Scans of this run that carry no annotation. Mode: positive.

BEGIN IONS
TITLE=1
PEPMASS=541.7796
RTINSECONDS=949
200.1311 169
336.2550 112
337.2621 999
338.2649 208
349.2626 111
END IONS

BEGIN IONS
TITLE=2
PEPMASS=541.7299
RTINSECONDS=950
200.1305 197
205.1944 94
337.2624 999
338.2664 259
349.2607 91
END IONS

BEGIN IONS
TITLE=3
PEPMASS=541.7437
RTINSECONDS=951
200.1322 66
281.2018 35
313.2693 33
331.2865 32
337.2632 999
338.2672 198
339.2707 30
349.2609 33
353.2642 31
524.3794 33
532.6750 36
END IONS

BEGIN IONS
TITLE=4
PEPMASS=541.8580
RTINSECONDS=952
200.1317 103
205.1938 33
313.2716 54
337.2637 999
338.2665 249
339.2708 65
END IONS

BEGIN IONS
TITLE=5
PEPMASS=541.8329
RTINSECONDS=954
200.1308 123
201.1359 41
205.1929 39
331.2857 38
337.2632 999
338.2662 277
353.2650 32
END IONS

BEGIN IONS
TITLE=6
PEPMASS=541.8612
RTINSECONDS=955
200.1314 123
205.1951 47
313.2743 37
331.2825 54
337.2633 999
338.2661 278
339.2687 34
END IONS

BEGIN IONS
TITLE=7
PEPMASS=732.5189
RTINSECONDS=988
304.3005 193
337.2719 123
362.3038 200
552.5119 151
559.5048 356
560.5092 140
561.5203 125
570.5213 544
571.5253 296
588.5326 999
589.5359 681
590.5405 170
591.4959 249
660.5304 132
END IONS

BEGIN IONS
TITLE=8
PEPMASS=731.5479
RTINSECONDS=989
304.2999 264
362.3041 207
552.5117 122
559.5049 232
561.5211 138
570.5224 633
571.5256 253
587.5206 174
588.5323 999
589.5374 474
590.5377 152
591.4954 209
592.4988 114
660.5288 218
END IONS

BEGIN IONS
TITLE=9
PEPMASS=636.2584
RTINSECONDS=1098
269.2844 999
270.2889 468
285.2781 537
383.2534 359
495.4744 371
593.4909 970
594.4874 291
613.5372 474
622.5167 525
623.5144 479
END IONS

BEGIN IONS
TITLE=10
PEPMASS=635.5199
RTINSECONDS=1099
211.2450 49
269.2847 153
270.2873 49
285.2794 79
383.2539 59
495.4702 43
506.3312 40
593.4871 110
594.4850 45
613.5310 49
622.5161 180
623.5203 85
635.5203 999
END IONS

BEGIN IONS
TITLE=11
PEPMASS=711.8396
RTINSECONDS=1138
285.2585 107
302.2822 109
303.2876 82
346.2727 153
534.4642 90
552.4766 369
553.4794 166
570.4862 999
571.4903 305
572.4960 140
622.5153 162
648.5311 91
660.5246 97
674.5453 113
END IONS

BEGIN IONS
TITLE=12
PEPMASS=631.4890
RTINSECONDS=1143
338.2729 50
593.5045 45
622.5154 43
631.4899 999
END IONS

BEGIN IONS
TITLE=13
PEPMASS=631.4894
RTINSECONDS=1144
269.2849 83
337.2747 75
599.5056 65
622.5134 45
631.4894 999
END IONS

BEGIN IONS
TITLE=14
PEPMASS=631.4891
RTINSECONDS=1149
277.2192 62
337.2723 133
338.2785 36
599.5027 138
600.4968 50
622.5182 132
631.4887 999
END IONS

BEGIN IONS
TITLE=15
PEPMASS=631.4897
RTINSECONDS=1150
263.2383 72
337.2727 469
338.2751 70
339.2911 60
499.5056 96
521.4911 86
599.4995 246
600.5109 79
617.5121 61
622.5170 204
631.4896 999
END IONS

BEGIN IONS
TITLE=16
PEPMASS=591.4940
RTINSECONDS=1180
589.4810 45
589.5103 56
591.4944 999
END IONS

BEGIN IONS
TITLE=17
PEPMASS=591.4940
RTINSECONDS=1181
591.4936 999
END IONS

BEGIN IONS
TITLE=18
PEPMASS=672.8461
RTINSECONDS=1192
278.2462 64
531.4769 999
532.4781 430
533.4809 69
636.5363 98
END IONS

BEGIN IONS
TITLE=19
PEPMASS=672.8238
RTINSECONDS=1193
531.4750 999
532.4788 255
533.4812 72
636.5304 200
637.5370 106
END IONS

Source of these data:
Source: Sorangium cellulosum
Acquired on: maXis 4G
Strain: So ce38
Extract: culture extract
Medium: A medium
Method: SPL-MS2
Project: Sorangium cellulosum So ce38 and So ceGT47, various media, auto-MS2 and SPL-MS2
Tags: myxobacteria, Sorangium cellulosum, SPL-MS2
